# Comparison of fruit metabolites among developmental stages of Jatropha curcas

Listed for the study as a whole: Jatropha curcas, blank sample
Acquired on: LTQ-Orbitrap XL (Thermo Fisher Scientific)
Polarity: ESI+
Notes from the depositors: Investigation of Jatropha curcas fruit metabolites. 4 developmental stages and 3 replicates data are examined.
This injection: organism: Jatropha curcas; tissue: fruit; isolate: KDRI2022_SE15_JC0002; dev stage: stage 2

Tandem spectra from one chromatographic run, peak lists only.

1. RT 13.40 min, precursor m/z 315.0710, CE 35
m/z (Th): 297.0450; 279.0298; 260.9897; 171.0244; 154.0031; 152.9631; 145.0596; 127.0720
Relative: 221; 44; 20; 187; 35; 1000; 31; 45

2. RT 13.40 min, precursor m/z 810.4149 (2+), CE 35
m/z (Th): 1222.4821; 1221.4547; 1166.5177; 1165.5334; 1164.4584; 1066.4365; 1065.4376; 994.3531; 801.9393; 793.3906; 788.9273; 788.0887; 738.2833; 737.0965; 736.3945; 723.0646; 722.4567; 681.0564; 680.0740; 667.0618; 666.1600; 308.1711
Relative: 65; 126; 61; 155; 299; 83; 142; 69; 493; 118; 55; 227; 49; 986; 1000; 88; 141; 173; 790; 38; 206; 38

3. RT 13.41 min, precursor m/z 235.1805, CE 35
m/z (Th): 218.1148; 166.0603; 151.0013; 87.0442; 86.0355
Relative: 25; 458; 54; 479; 1000

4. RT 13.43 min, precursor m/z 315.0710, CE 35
m/z (Th): 296.9897; 279.1513; 170.9960; 154.0337; 153.0310; 145.0199; 127.1113
Relative: 208; 32; 200; 21; 1000; 28; 45

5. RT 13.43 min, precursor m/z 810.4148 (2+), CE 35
m/z (Th): 1222.4677; 1221.4727; 1166.5442; 1165.4939; 1164.4587; 1066.4541; 1065.3657; 994.3271; 802.4697; 801.7552; 794.0797; 793.0970; 789.1641; 788.1137; 737.5679; 736.9199; 736.2881; 727.5758; 722.6606; 681.0411; 680.0005; 666.0251
Relative: 103; 112; 92; 212; 334; 73; 126; 58; 129; 383; 89; 78; 87; 298; 325; 782; 1000; 74; 242; 193; 817; 228

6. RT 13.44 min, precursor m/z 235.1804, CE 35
m/z (Th): 219.0645; 218.0706; 166.0682; 151.0206; 87.0833; 86.0821
Relative: 20; 22; 512; 63; 515; 1000

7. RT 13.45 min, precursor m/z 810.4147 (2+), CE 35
m/z (Th): 1222.5691; 1221.5013; 1166.4871; 1165.5159; 1164.4391; 1066.5457; 1065.5193; 994.3633; 801.8315; 793.6640; 788.9297; 788.0099; 737.5694; 736.9534; 736.3424; 727.7596; 723.1223; 722.3481; 680.9977; 680.0555; 666.9744; 666.0757
Relative: 85; 116; 69; 190; 273; 73; 140; 69; 260; 90; 78; 260; 302; 660; 1000; 63; 158; 111; 159; 733; 54; 200

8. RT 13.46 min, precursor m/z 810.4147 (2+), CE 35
m/z (Th): 1222.5991; 1221.5540; 1166.5522; 1165.4475; 1164.4750; 1066.4987; 1065.4640; 994.3848; 802.5699; 801.7498; 794.1127; 789.1190; 788.1232; 738.0551; 737.4363; 736.5781; 723.6276; 722.6993; 680.6393; 679.8348; 666.6270; 665.8566
Relative: 48; 79; 44; 123; 193; 46; 81; 45; 84; 238; 32; 41; 175; 65; 198; 1000; 31; 157; 311; 316; 66; 68

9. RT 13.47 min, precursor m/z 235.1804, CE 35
m/z (Th): 218.0464; 166.0734; 151.1298; 87.0550; 86.0904
Relative: 29; 444; 56; 520; 1000

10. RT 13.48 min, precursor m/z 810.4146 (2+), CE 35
m/z (Th): 1222.5359; 1221.4751; 1166.5544; 1165.5342; 1164.4805; 1066.4265; 1065.3793; 994.3513; 801.8197; 793.8515; 793.1500; 789.0900; 788.0503; 737.5295; 736.5517; 723.5927; 722.6533; 681.4608; 680.5562; 679.8127; 666.6938; 665.9058
Relative: 61; 82; 27; 113; 187; 53; 81; 46; 112; 39; 59; 34; 173; 207; 1000; 39; 124; 38; 290; 311; 52; 97

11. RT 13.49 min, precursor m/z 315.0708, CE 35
m/z (Th): 298.1298; 297.0442; 279.0359; 170.9883; 154.0292; 152.9932; 145.0181; 126.9947; 97.0204
Relative: 23; 190; 40; 195; 42; 1000; 27; 55; 20

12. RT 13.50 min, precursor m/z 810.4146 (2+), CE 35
m/z (Th): 1222.5427; 1221.4850; 1166.5139; 1165.4753; 1164.4465; 1066.3492; 1065.3853; 994.3631; 802.0414; 801.4321; 794.0619; 793.1193; 788.5718; 787.8086; 737.6251; 736.5705; 722.6856; 681.5274; 680.5086; 679.8329; 666.5414; 665.8794
Relative: 48; 64; 47; 116; 187; 56; 73; 42; 278; 51; 42; 44; 116; 73; 263; 1000; 135; 39; 285; 246; 81; 62

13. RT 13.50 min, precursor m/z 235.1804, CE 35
m/z (Th): 218.0289; 166.0631; 151.0235; 87.0872; 86.0622
Relative: 20; 395; 56; 492; 1000

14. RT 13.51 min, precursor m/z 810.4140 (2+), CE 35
m/z (Th): 1222.5693; 1221.5302; 1166.4384; 1165.4641; 1164.5283; 1066.3806; 1065.3979; 994.4437; 801.8256; 794.2736; 793.1888; 789.1861; 788.0739; 737.5834; 736.5686; 728.1890; 722.6102; 681.5947; 680.5473; 679.8151; 667.0414; 666.0543
Relative: 65; 101; 45; 132; 198; 58; 91; 60; 155; 39; 60; 35; 211; 188; 1000; 45; 146; 34; 325; 282; 35; 148

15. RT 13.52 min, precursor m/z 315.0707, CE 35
m/z (Th): 297.0259; 279.1820; 171.0212; 154.0601; 152.9915; 145.0786; 127.0525
Relative: 197; 29; 215; 29; 1000; 25; 45

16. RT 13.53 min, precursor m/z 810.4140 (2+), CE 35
m/z (Th): 1222.4866; 1221.4619; 1166.4445; 1165.4966; 1164.4729; 1066.4231; 1065.3821; 995.4626; 994.3907; 801.9035; 793.6620; 788.5269; 787.8093; 737.5745; 736.5732; 727.7832; 723.6407; 722.6337; 680.7177; 679.8857; 666.3068; 308.1681
Relative: 56; 79; 46; 114; 195; 56; 81; 29; 54; 335; 54; 111; 81; 247; 1000; 31; 36; 133; 294; 344; 161; 35

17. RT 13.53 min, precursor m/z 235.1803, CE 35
m/z (Th): 221.2474; 218.1404; 166.0447; 151.0400; 87.0894; 86.0594
Relative: 21; 28; 409; 50; 482; 1000

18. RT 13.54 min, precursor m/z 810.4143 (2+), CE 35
m/z (Th): 1222.4933; 1221.5037; 1166.5243; 1165.5105; 1164.4258; 1066.4788; 1065.3677; 994.2895; 801.7419; 793.5292; 789.1024; 788.1019; 737.5815; 736.9551; 736.3351; 727.6295; 723.5396; 722.6415; 681.1205; 680.0219; 666.1160; 308.2295
Relative: 104; 107; 59; 173; 293; 89; 157; 72; 214; 99; 58; 204; 262; 662; 1000; 58; 61; 205; 155; 762; 183; 50

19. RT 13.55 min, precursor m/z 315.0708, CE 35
m/z (Th): 297.0537; 279.0038; 171.0076; 154.0435; 152.9912; 145.0173; 127.0525
Relative: 182; 34; 217; 30; 1000; 34; 51

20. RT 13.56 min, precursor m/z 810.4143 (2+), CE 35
m/z (Th): 1222.5286; 1221.5242; 1166.6060; 1165.5216; 1164.3914; 1066.4753; 1065.3646; 994.3835; 802.5339; 801.7803; 794.0031; 793.1326; 789.0277; 788.0818; 737.6066; 736.5862; 722.6550; 681.5007; 680.5206; 679.9130; 666.5977; 665.8338
Relative: 51; 81; 41; 151; 191; 41; 94; 40; 73; 220; 45; 45; 49; 151; 257; 1000; 129; 36; 273; 325; 72; 75

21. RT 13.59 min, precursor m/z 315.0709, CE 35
m/z (Th): 297.0656; 279.0537; 171.0055; 154.1017; 153.0110; 145.0494; 126.9991
Relative: 209; 32; 194; 41; 1000; 29; 51

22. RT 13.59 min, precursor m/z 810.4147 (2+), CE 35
m/z (Th): 1222.5485; 1221.5453; 1166.5024; 1165.5320; 1164.4692; 1066.4500; 1065.4592; 994.4700; 802.5480; 801.8168; 794.0645; 793.1009; 789.0330; 788.1174; 737.5823; 736.6287; 728.0657; 723.5714; 722.6440; 680.9781; 680.0390; 666.0812
Relative: 52; 83; 33; 111; 182; 33; 85; 39; 45; 233; 40; 46; 47; 148; 187; 1000; 41; 37; 120; 105; 461; 126

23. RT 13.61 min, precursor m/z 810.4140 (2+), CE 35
m/z (Th): 1222.4768; 1221.4471; 1166.4478; 1165.4065; 1164.4993; 1066.4443; 1065.4200; 994.4385; 801.7750; 794.1376; 793.0656; 788.6031; 787.8154; 737.5847; 736.6085; 728.2569; 723.6331; 722.6537; 681.1064; 680.0871; 667.0074; 666.0661
Relative: 57; 71; 36; 108; 172; 49; 83; 44; 125; 68; 60; 94; 99; 170; 1000; 37; 46; 135; 91; 525; 40; 104

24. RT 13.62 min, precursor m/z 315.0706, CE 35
m/z (Th): 297.0361; 279.0221; 171.0122; 154.0464; 152.9945; 144.9601; 127.0842; 97.0114
Relative: 207; 38; 192; 27; 1000; 24; 48; 23

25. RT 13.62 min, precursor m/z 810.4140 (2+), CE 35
m/z (Th): 1222.5889; 1221.5144; 1166.4385; 1165.5012; 1164.4692; 1066.4178; 1065.4576; 994.3810; 802.5617; 801.8046; 793.5318; 788.9927; 788.1392; 737.5908; 736.9072; 736.2809; 728.0478; 723.5534; 722.6418; 681.0917; 680.0916; 666.0464
Relative: 91; 148; 56; 217; 296; 61; 159; 78; 133; 471; 118; 84; 261; 407; 879; 959; 75; 58; 224; 217; 1000; 248

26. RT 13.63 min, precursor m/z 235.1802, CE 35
m/z (Th): 218.1766; 166.0702; 151.1718; 87.0890; 86.0699
Relative: 23; 446; 52; 527; 1000

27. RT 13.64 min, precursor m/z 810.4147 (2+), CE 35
m/z (Th): 1222.5564; 1221.4515; 1166.5132; 1165.4817; 1164.4385; 1066.4949; 1065.4625; 994.3835; 801.9213; 793.9734; 793.2239; 788.9522; 788.0441; 737.5739; 736.6104; 727.8549; 723.5811; 722.6688; 681.0864; 680.0586; 666.9664; 666.0656
Relative: 51; 90; 43; 121; 185; 40; 90; 43; 137; 28; 57; 44; 120; 187; 1000; 44; 34; 127; 81; 553; 33; 156

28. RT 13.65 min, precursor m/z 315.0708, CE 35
m/z (Th): 297.0304; 279.0181; 170.9719; 154.0287; 153.0197; 144.9732; 127.0136; 109.0260; 97.0378
Relative: 215; 40; 168; 26; 1000; 25; 59; 20; 28

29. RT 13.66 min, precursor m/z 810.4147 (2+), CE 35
m/z (Th): 1222.6262; 1221.5338; 1165.5393; 1164.5063; 1066.5311; 1065.4470; 994.3462; 802.5656; 801.7555; 793.4188; 789.0190; 788.0771; 738.0789; 737.0760; 736.3482; 722.7128; 681.4165; 680.5291; 679.8368; 666.6055; 665.8524; 308.1694
Relative: 101; 121; 194; 305; 79; 120; 64; 76; 401; 51; 82; 215; 123; 1000; 925; 213; 61; 432; 488; 117; 118; 57

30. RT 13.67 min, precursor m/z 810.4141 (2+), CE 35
m/z (Th): 1222.5525; 1221.4707; 1166.5194; 1165.4617; 1164.4899; 1066.5348; 1065.4758; 994.5720; 801.7662; 793.9992; 793.2339; 788.9847; 788.0243; 737.5562; 736.5891; 728.0097; 723.0558; 722.4021; 681.0468; 680.0556; 667.0115; 666.1086
Relative: 49; 77; 30; 117; 201; 42; 79; 43; 148; 35; 53; 35; 154; 201; 1000; 34; 70; 54; 107; 505; 34; 119
